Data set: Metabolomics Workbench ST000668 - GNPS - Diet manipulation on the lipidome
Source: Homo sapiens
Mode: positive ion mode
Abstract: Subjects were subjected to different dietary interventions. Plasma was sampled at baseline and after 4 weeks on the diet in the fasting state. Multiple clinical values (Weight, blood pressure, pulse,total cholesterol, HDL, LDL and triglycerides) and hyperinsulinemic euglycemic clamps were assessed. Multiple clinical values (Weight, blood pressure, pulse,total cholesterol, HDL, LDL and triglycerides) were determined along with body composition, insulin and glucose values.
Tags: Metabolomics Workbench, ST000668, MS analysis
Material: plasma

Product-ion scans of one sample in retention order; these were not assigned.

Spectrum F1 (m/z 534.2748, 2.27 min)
184.0725 : 30, 321.0287 : 4, 377.0896 : 15, 433.1504 : 23, 443.3321 : 5, 489.2126 : 13, 492.3399 : 10, 510.3525 : 100
534.2713 : 8

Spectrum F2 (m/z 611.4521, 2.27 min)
313.2024 : 4, 331.2133 : 4, 377.0867 : 4, 433.1508 : 11, 489.2162 : 6, 492.3432 : 3, 510.3508 : 36, 534.2727 : 5
551.4321 : 5, 589.3238 : 100, 589.4277 : 16

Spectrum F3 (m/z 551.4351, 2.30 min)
119.0853 : 21, 120.0874 : 11, 146.9809 : 17, 151.0958 : 100, 301.2073 : 15, 313.2033 : 8, 333.2978 : 20, 341.3073 : 8
350.3244 : 11, 487.2692 : 15, 534.2832 : 15, 546.2916 : 12, 546.3458 : 65, 546.4197 : 8

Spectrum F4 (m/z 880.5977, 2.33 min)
415.2531 : 15, 531.2712 : 12, 548.2946 : 5, 573.4140 : 10, 584.4696 : 4, 591.4211 : 5, 628.4951 : 90, 633.4500 : 100

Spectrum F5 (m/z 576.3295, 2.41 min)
119.0851 : 18, 133.0643 : 6, 263.1263 : 8, 307.1168 : 3, 397.1979 : 9, 411.1773 : 5, 531.2708 : 100, 540.4444 : 20
548.2986 : 8, 548.3544 : 6, 576.3282 : 22

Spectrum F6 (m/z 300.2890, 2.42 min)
57.0739 : 12, 62.0630 : 12, 130.9363 : 13, 265.2193 : 3, 300.2869 : 100

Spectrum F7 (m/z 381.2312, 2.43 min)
300.2865 : 30, 321.2062 : 18, 338.1405 : 4, 339.2189 : 100, 357.2293 : 9, 381.2327 : 9

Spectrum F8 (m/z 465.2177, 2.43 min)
220.1231 : 4, 235.1476 : 14, 300.2866 : 20, 321.2101 : 13, 331.1410 : 10, 339.2189 : 100, 357.2271 : 13, 381.2275 : 7
381.2657 : 43, 399.2765 : 6, 441.3230 : 4

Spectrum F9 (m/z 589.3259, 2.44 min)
59.0625 : 9, 133.0859 : 3, 177.1108 : 4, 283.1735 : 47, 381.2650 : 4, 479.3893 : 17, 496.3365 : 8, 496.4171 : 100
589.3217 : 26

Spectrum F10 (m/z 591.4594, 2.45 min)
59.0623 : 3, 283.1732 : 28, 381.2612 : 3, 479.3906 : 12, 496.3335 : 6, 496.4166 : 71, 589.3213 : 40, 589.4240 : 100
591.4508 : 27

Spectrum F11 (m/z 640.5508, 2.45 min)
283.1743 : 16, 339.2434 : 4, 381.2694 : 3, 479.3926 : 10, 496.3396 : 8, 496.4159 : 68, 589.3217 : 42, 589.4242 : 100
591.3334 : 12, 591.4524 : 52, 640.5475 : 17

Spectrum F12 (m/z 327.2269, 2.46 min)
133.0749 : 2, 321.2542 : 8, 327.2267 : 100

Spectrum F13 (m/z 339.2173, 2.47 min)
321.2378 : 4, 327.0749 : 11, 327.1000 : 4, 327.2231 : 100, 339.2177 : 41

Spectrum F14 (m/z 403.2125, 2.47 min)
149.0225 : 100, 167.0335 : 12, 321.2637 : 9, 327.0689 : 13, 327.2247 : 74, 339.2146 : 58, 339.2424 : 22, 339.3422 : 6
343.2009 : 11, 381.2635 : 22, 391.2532 : 5, 391.2700 : 5, 391.3088 : 10, 403.2155 : 22

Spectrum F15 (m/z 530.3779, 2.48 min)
327.2243 : 11, 339.2195 : 8, 381.2644 : 8, 403.2137 : 5, 463.2714 : 3, 471.3014 : 5, 501.3728 : 100, 523.3452 : 3
523.3658 : 3, 530.3782 : 18

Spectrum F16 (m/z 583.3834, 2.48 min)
219.1737 : 100, 471.3018 : 3, 501.3739 : 29, 530.3752 : 10, 545.4007 : 35, 583.3824 : 41

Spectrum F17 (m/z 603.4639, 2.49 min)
219.1730 : 68, 220.1785 : 27, 321.2065 : 8, 339.2183 : 34, 371.2242 : 29, 501.3709 : 24, 530.3763 : 7, 545.4023 : 23
567.4435 : 6, 583.3805 : 42, 584.3829 : 47, 584.4700 : 100, 595.4253 : 13, 603.4627 : 26

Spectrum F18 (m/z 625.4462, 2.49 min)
219.1732 : 35, 220.1768 : 23, 339.2186 : 59, 357.2320 : 10, 371.2256 : 24, 381.2670 : 12, 501.3719 : 14, 545.4003 : 27
583.3842 : 34, 584.3846 : 34, 584.4715 : 100, 595.4280 : 13, 603.4622 : 31, 625.4411 : 40

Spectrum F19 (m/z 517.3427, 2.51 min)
177.1101 : 4, 235.1487 : 8, 239.1486 : 38, 331.1464 : 9, 341.3046 : 23, 435.3676 : 16, 452.3924 : 28, 457.3491 : 100
482.3237 : 21, 517.3470 : 9

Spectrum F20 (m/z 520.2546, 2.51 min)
235.1499 : 8, 239.1474 : 29, 331.1459 : 8, 341.3032 : 15, 377.0906 : 14, 433.1506 : 6, 435.3650 : 18, 452.3905 : 25
457.3474 : 100, 464.3105 : 6, 482.3216 : 16, 503.2295 : 12, 517.3489 : 20, 520.2531 : 5

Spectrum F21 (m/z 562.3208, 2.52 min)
341.3043 : 5, 487.2776 : 61, 506.3564 : 6, 524.3704 : 47, 546.3518 : 100, 562.3233 : 13

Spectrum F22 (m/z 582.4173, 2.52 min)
184.0739 : 4, 341.3011 : 5, 487.2779 : 51, 503.2524 : 5, 506.3582 : 6, 524.3687 : 55, 546.3501 : 100, 562.3253 : 20

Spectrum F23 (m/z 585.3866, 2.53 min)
133.0849 : 4, 184.0737 : 5, 219.1743 : 17, 220.1773 : 20, 221.1815 : 8, 341.3042 : 4, 487.2764 : 57, 503.2515 : 5
506.3590 : 7, 524.3699 : 67, 546.3517 : 100, 562.3275 : 23, 582.2502 : 4, 585.3889 : 20

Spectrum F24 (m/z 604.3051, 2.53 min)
219.1741 : 23, 220.1778 : 29, 221.1810 : 12, 340.2208 : 4, 341.3017 : 5, 371.2292 : 5, 487.2795 : 51, 506.3640 : 6
524.3708 : 70, 546.3520 : 100, 546.3996 : 5, 562.3259 : 23, 585.3917 : 24, 585.4754 : 23

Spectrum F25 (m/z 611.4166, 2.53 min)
219.1720 : 16, 220.1776 : 31, 221.1797 : 12, 339.2235 : 7, 340.2229 : 10, 487.2763 : 57, 524.3712 : 79, 546.3501 : 100
562.3231 : 17, 585.3895 : 31, 585.4755 : 37, 604.3187 : 42, 604.4648 : 8, 611.4140 : 53

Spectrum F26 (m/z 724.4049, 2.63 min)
88.1130 : 14, 675.2569 : 38, 724.4064 : 100

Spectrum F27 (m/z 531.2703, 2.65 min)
119.0855 : 67, 133.0642 : 15, 195.1217 : 21, 235.1469 : 3, 243.1001 : 2, 263.1268 : 10, 307.1164 : 5, 391.3402 : 21
397.1993 : 9, 408.3663 : 13, 411.1776 : 6, 531.2712 : 100

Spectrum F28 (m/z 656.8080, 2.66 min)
525.1774 : 5, 526.1811 : 4, 527.1832 : 9, 531.2711 : 33, 581.2386 : 20, 582.2420 : 11, 583.2460 : 39, 584.2482 : 6
637.3023 : 58, 638.3044 : 7, 639.3085 : 100, 640.3119 : 16, 654.3292 : 8

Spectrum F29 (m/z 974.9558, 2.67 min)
581.2387 : 14, 582.2421 : 4, 583.2462 : 7, 637.3023 : 100, 638.3046 : 20, 639.3079 : 19, 640.3107 : 6, 654.3284 : 17
655.3315 : 4, 656.3344 : 3, 656.8065 : 3, 659.2838 : 77, 660.2864 : 10, 974.9548 : 8

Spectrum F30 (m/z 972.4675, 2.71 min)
525.1773 : 5, 581.2397 : 19, 637.3012 : 100, 638.3069 : 10, 654.3289 : 24, 972.4774 : 6

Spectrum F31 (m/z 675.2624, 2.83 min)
583.2435 : 5, 639.3080 : 14, 659.2841 : 100, 675.2553 : 12

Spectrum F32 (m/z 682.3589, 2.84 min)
525.1772 : 2, 581.2391 : 8, 583.2469 : 2, 637.3030 : 17, 639.3094 : 6, 659.2841 : 49, 675.2556 : 19, 682.3616 : 100

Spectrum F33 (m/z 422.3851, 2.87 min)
57.0737 : 4, 89.0617 : 7, 133.0850 : 18, 149.0215 : 3, 151.0959 : 42, 301.2741 : 6, 318.2738 : 4, 319.2818 : 100
339.2190 : 4, 405.3550 : 36, 422.3802 : 31

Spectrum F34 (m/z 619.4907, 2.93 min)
88.1130 : 4, 89.1157 : 1, 337.2349 : 1, 339.2489 : 11, 531.2684 : 2, 532.2747 : 1, 617.5065 : 1, 619.4874 : 100

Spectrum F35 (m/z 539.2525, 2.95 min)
131.0480 : 12, 131.0852 : 34, 133.0623 : 19, 159.0780 : 87, 184.0709 : 26, 185.0775 : 22, 231.0759 : 16, 239.1460 : 12
294.3119 : 23, 449.3669 : 18, 466.3253 : 88, 466.3842 : 13, 483.1940 : 28, 539.2485 : 100

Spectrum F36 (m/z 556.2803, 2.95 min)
131.0843 : 4, 159.0792 : 40, 175.0132 : 8, 184.0720 : 4, 231.0759 : 8, 253.1241 : 4, 466.3245 : 10, 466.4023 : 3
483.1870 : 11, 539.2502 : 100, 539.3841 : 14

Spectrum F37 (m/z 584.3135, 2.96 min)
159.0795 : 26, 175.0138 : 5, 231.0760 : 6, 253.1205 : 3, 466.3312 : 4, 483.1906 : 11, 539.2516 : 100, 539.3847 : 8
556.2709 : 8, 556.4429 : 4, 584.3091 : 24

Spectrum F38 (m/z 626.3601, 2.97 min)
88.1125 : 11, 159.0787 : 14, 175.0142 : 4, 231.0748 : 3, 466.3243 : 4, 483.1898 : 14, 539.2507 : 100, 539.3859 : 8
556.2729 : 7, 584.3086 : 34, 609.3925 : 4, 626.3566 : 44

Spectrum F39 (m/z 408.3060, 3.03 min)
149.0224 : 100, 167.0323 : 19, 191.0686 : 8, 206.1539 : 5, 209.0765 : 5, 236.1610 : 13, 250.1772 : 37, 266.1714 : 9
279.1595 : 7, 391.2838 : 11, 391.3377 : 7, 397.2013 : 14, 397.3119 : 8, 408.3102 : 23

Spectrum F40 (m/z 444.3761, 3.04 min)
59.0622 : 100, 149.0236 : 78, 167.0346 : 20, 206.1558 : 10, 209.0796 : 9, 236.1603 : 17, 250.1758 : 49, 266.1752 : 22
279.1551 : 17, 362.3001 : 18, 391.2848 : 27, 397.1979 : 10, 408.3078 : 34, 444.3803 : 33

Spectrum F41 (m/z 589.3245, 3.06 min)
59.0627 : 35, 119.0848 : 4, 263.1265 : 10, 307.1141 : 3, 397.1993 : 11, 411.1791 : 6, 531.2717 : 100, 553.2542 : 35
576.3288 : 32, 589.3240 : 37

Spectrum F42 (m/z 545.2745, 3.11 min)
165.0306 : 8, 173.1317 : 5, 183.0422 : 23, 209.1539 : 7, 226.1779 : 7, 228.1949 : 13, 229.0014 : 33, 379.0994 : 9
431.3841 : 100, 435.1690 : 68, 473.2648 : 11, 473.3513 : 29, 473.4251 : 12, 545.2724 : 37

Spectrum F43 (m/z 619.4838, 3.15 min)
119.0853 : 2, 133.0632 : 3, 263.1258 : 6, 307.1158 : 4, 339.2500 : 10, 341.2337 : 5, 359.2447 : 2, 367.2795 : 40
383.2812 : 4, 383.3276 : 5, 397.2008 : 6, 411.1795 : 4, 531.2706 : 67, 619.4879 : 100

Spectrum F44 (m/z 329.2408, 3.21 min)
59.0618 : 2, 302.3022 : 4, 329.2410 : 100

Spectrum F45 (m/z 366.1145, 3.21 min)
123.1292 : 9, 125.0851 : 4, 329.1942 : 14, 329.2415 : 100, 341.2331 : 28, 341.2521 : 4, 359.2453 : 26

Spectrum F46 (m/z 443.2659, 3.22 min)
149.0223 : 100, 167.0330 : 30, 209.0818 : 20, 236.1586 : 17, 250.1779 : 23, 266.1692 : 18, 279.1612 : 15, 329.2408 : 25
341.2314 : 42, 359.2432 : 43, 367.2803 : 16, 383.2810 : 16, 391.2825 : 33, 413.2646 : 95

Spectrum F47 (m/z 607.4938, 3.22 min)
149.0235 : 11, 166.0218 : 6, 209.0813 : 6, 250.1744 : 7, 266.1696 : 6, 323.2248 : 6, 341.2362 : 28, 359.2432 : 18
413.2620 : 29, 443.2623 : 8, 443.3370 : 15, 602.3510 : 100, 602.4765 : 6, 607.4912 : 16

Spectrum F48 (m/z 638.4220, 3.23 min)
59.0621 : 31, 329.2453 : 10, 341.2332 : 29, 359.2470 : 15, 383.2829 : 10, 391.2850 : 9, 401.2887 : 13, 413.2622 : 13
443.3418 : 10, 593.3663 : 9, 602.3536 : 100, 602.4713 : 15, 607.4920 : 10, 638.4263 : 16

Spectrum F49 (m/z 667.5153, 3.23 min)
327.2170 : 12, 341.2323 : 42, 345.2301 : 14, 359.2448 : 19, 383.2829 : 12, 384.1843 : 8, 401.2909 : 10, 413.2654 : 27
443.2600 : 8, 443.3362 : 13, 602.3527 : 100, 607.4902 : 27, 638.4248 : 27, 667.5138 : 62

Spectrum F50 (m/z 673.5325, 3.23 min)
327.2171 : 14, 329.2429 : 60, 341.2360 : 38, 359.2461 : 21, 367.2806 : 14, 383.2837 : 18, 391.2833 : 13, 413.2649 : 23
443.3370 : 16, 602.3555 : 100, 607.4930 : 34, 638.4218 : 23, 667.5162 : 79, 673.5270 : 18

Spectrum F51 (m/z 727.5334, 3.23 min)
327.2189 : 10, 329.2407 : 31, 341.2343 : 17, 345.2317 : 6, 359.2448 : 10, 367.2783 : 6, 383.2493 : 6, 413.2642 : 8
443.2658 : 16, 602.3509 : 33, 607.4930 : 19, 638.4240 : 9, 667.5137 : 100, 673.5314 : 15

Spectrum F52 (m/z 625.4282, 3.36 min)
219.1731 : 74, 580.3712 : 7, 597.3979 : 66, 625.4286 : 100

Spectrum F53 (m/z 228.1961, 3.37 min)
55.0560 : 54, 67.0569 : 18, 69.0707 : 20, 79.0583 : 21, 83.0865 : 22, 123.1133 : 27, 127.0896 : 49, 127.1071 : 22
137.0977 : 28, 149.1317 : 23, 175.1492 : 100, 193.1557 : 37, 211.1410 : 49, 211.1689 : 42

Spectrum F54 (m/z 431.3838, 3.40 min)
149.0224 : 100, 167.0325 : 22, 191.0681 : 7, 209.0791 : 8, 228.1950 : 12, 236.1607 : 36, 250.1768 : 49, 266.1705 : 13
279.1583 : 13, 334.3073 : 16, 362.3000 : 9, 391.2822 : 56, 408.3047 : 27, 431.3815 : 40

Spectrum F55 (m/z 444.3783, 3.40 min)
59.0624 : 100, 149.0222 : 24, 226.1775 : 11, 228.1931 : 12, 236.1602 : 18, 250.1753 : 36, 334.3097 : 22, 342.2341 : 13
360.2519 : 11, 362.3019 : 16, 391.2795 : 48, 408.3025 : 27, 431.3814 : 75, 444.3785 : 35

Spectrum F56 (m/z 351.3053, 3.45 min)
149.0227 : 22, 177.0042 : 10, 177.0436 : 15, 195.0165 : 25, 195.0526 : 15, 219.0552 : 60, 219.0890 : 14, 237.0645 : 21
237.0989 : 17, 279.0922 : 100, 279.1506 : 14, 317.2846 : 15, 334.3079 : 25, 351.3079 : 41

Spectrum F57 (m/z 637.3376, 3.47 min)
59.0612 : 4, 149.0229 : 15, 165.0271 : 12, 367.2783 : 100, 581.2687 : 10, 637.3290 : 20

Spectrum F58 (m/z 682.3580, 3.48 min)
353.1872 : 3, 581.2764 : 8, 637.3211 : 100, 654.3326 : 12, 659.2839 : 20, 659.3160 : 15, 682.3591 : 50

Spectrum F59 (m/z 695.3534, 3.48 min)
59.0624 : 5, 353.1872 : 5, 581.2748 : 7, 637.3171 : 100, 654.3322 : 9, 654.3653 : 3, 659.2954 : 28, 682.3669 : 56
695.3564 : 37

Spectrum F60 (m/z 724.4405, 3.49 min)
88.1139 : 4, 353.1869 : 4, 581.2719 : 8, 637.3243 : 100, 654.3246 : 7, 654.3612 : 3, 659.2886 : 19, 659.3208 : 12
677.2895 : 4, 682.3646 : 64, 695.3552 : 47, 695.3870 : 25, 724.4389 : 67

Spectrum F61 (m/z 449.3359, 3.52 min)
59.0623 : 87, 284.2355 : 8, 284.2931 : 100, 285.2952 : 20, 449.3369 : 17

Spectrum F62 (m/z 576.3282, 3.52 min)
115.0525 : 3, 119.0850 : 71, 133.0633 : 15, 263.1270 : 10, 284.2388 : 11, 284.2932 : 100, 285.2957 : 22, 307.1136 : 3
397.1981 : 18, 449.2919 : 4, 449.3330 : 34, 531.2691 : 50, 576.3270 : 39

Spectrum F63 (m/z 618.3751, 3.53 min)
88.1135 : 16, 133.0643 : 13, 263.1293 : 12, 284.2299 : 8, 284.2933 : 70, 285.2976 : 19, 307.1180 : 7, 397.1996 : 14
411.1790 : 9, 449.3336 : 46, 531.2712 : 100, 576.3265 : 66, 576.4630 : 11, 618.3705 : 34

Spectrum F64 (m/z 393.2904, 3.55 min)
149.0227 : 100, 150.0260 : 4, 167.0332 : 13, 191.0697 : 4, 209.0797 : 4, 279.1572 : 9, 391.2811 : 25

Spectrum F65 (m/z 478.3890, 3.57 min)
88.1128 : 100, 149.0225 : 46, 167.0332 : 10, 191.0710 : 4, 209.0789 : 4, 279.1566 : 7, 301.1413 : 6, 391.2820 : 45
413.2639 : 87, 429.2317 : 3, 436.3367 : 49, 478.3860 : 22

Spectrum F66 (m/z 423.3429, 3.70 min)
149.0228 : 3, 195.0197 : 4, 209.0794 : 2, 219.0558 : 13, 219.0902 : 5, 237.0635 : 4, 237.0990 : 2, 260.1232 : 2
279.0938 : 29, 279.1522 : 3, 279.2294 : 3, 332.2903 : 22, 365.3249 : 2, 423.3421 : 100

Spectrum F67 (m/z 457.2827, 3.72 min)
149.0222 : 42, 167.0326 : 9, 267.2639 : 6, 279.1568 : 6, 298.3086 : 44, 301.1412 : 7, 341.2340 : 11, 341.3039 : 50
359.2441 : 5, 359.3152 : 22, 391.2812 : 36, 413.2638 : 100, 436.3395 : 39, 457.2818 : 19

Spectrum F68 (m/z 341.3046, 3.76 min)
57.0706 : 3, 183.0756 : 4, 225.1557 : 5, 256.2655 : 33, 295.1865 : 5, 312.3251 : 100, 341.2998 : 16

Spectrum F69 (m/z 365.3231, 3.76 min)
152.0606 : 8, 256.2617 : 11, 312.3267 : 100, 341.0966 : 8, 341.2430 : 5, 341.3060 : 34, 365.3205 : 67

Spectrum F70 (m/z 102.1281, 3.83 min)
60.0465 : 100, 60.0828 : 43, 102.1279 : 47

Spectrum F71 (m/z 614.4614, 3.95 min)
133.0636 : 9, 177.0908 : 35, 229.0055 : 5, 279.0908 : 13, 279.1135 : 13, 319.3000 : 22, 336.3246 : 28, 381.2947 : 66
381.3775 : 10, 415.2368 : 4, 435.1640 : 4, 436.1659 : 10, 478.3859 : 100, 614.4613 : 32

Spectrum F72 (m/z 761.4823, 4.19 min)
179.1062 : 5, 184.0724 : 7, 219.1735 : 100, 688.3954 : 3, 743.5359 : 10, 744.4542 : 6, 761.4825 : 76

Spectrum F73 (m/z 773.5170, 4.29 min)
219.1735 : 11, 532.2805 : 3, 728.4591 : 4, 745.4848 : 31, 750.4416 : 80, 766.4168 : 100, 773.5142 : 53

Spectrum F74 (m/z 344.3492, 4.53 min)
91.0669 : 1, 133.0834 : 2, 157.0197 : 2, 233.0385 : 3, 279.0911 : 3, 321.2013 : 1, 321.3150 : 21, 324.3238 : 22
324.3457 : 3, 327.0795 : 7, 344.3476 : 100

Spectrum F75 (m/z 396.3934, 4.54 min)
59.0630 : 49, 344.3471 : 18, 360.3223 : 100, 396.3933 : 6

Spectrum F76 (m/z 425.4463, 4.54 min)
88.1130 : 18, 344.3464 : 14, 360.3228 : 100, 396.3927 : 8

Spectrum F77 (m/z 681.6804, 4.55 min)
344.3492 : 100, 360.3231 : 17, 681.6784 : 21

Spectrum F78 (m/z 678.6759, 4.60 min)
184.0725 : 22, 338.3397 : 5, 339.3431 : 13, 340.3475 : 14, 341.3497 : 5, 673.5229 : 100, 678.6793 : 11

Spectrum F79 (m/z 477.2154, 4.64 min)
215.1419 : 6, 223.0507 : 8, 271.2043 : 10, 279.1138 : 14, 305.0331 : 9, 335.1756 : 29, 361.0952 : 24, 417.1577 : 100
473.2193 : 14, 477.2144 : 5

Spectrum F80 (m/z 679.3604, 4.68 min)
59.0634 : 10, 184.0728 : 1, 303.3032 : 1, 321.3139 : 2, 338.3405 : 16, 509.1815 : 1, 565.2434 : 1, 621.3064 : 5
675.5287 : 2, 675.6716 : 7, 677.1830 : 1, 679.3593 : 100

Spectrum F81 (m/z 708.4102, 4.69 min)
88.1141 : 15, 679.3597 : 37, 708.4108 : 100

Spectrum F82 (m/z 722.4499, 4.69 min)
102.1288 : 11, 621.3058 : 11, 679.3608 : 9, 708.4105 : 100

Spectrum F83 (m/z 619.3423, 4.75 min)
215.1421 : 5, 223.0500 : 32, 241.0617 : 5, 271.2043 : 6, 279.1126 : 17, 297.1197 : 3, 335.1726 : 7, 397.0576 : 5
453.1182 : 19, 509.1820 : 83, 565.2429 : 100, 569.2359 : 10

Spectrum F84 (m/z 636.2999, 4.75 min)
223.0519 : 25, 271.2047 : 4, 279.1133 : 13, 297.1261 : 3, 335.1807 : 9, 397.0577 : 6, 453.1223 : 20, 509.1822 : 70
565.2422 : 100, 569.2404 : 16, 625.3040 : 7

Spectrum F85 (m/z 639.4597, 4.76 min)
223.0511 : 8, 279.1136 : 9, 335.1764 : 10, 336.1798 : 12, 453.1202 : 12, 454.1241 : 14, 509.1814 : 28, 510.1849 : 44
565.2448 : 13, 566.2467 : 55, 621.3065 : 9, 622.3080 : 100, 623.3605 : 8, 623.9362 : 8

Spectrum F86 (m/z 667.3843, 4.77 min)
223.0510 : 8, 224.0540 : 4, 272.2080 : 4, 279.1143 : 6, 280.1160 : 5, 336.1798 : 4, 453.1205 : 10, 454.1243 : 16
509.1825 : 17, 510.1865 : 44, 566.2477 : 16, 621.3057 : 6, 622.3113 : 100

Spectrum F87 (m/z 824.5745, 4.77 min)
184.0720 : 33, 454.1228 : 3, 509.1805 : 4, 510.1855 : 12, 566.2463 : 8, 621.3079 : 7, 622.3098 : 87, 667.3665 : 88
806.5626 : 100, 824.5712 : 85

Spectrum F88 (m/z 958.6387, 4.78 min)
509.1822 : 7, 565.2440 : 8, 621.3077 : 100, 622.3110 : 4, 667.3672 : 5, 806.5626 : 22, 824.5726 : 15, 958.6396 : 46

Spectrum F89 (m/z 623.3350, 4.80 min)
223.0506 : 13, 224.0536 : 10, 272.2071 : 8, 279.1128 : 10, 280.1159 : 11, 335.1757 : 7, 336.1790 : 12, 337.1816 : 9
454.1230 : 17, 455.1255 : 24, 510.1844 : 49, 511.1885 : 100, 566.2482 : 19, 567.2499 : 82

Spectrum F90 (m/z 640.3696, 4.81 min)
455.1264 : 3, 510.1862 : 9, 511.1892 : 18, 566.2476 : 4, 567.2514 : 17, 622.3100 : 4, 623.3121 : 100

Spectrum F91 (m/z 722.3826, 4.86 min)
102.1283 : 38, 509.1847 : 5, 565.2440 : 4, 621.3071 : 74, 708.4116 : 100
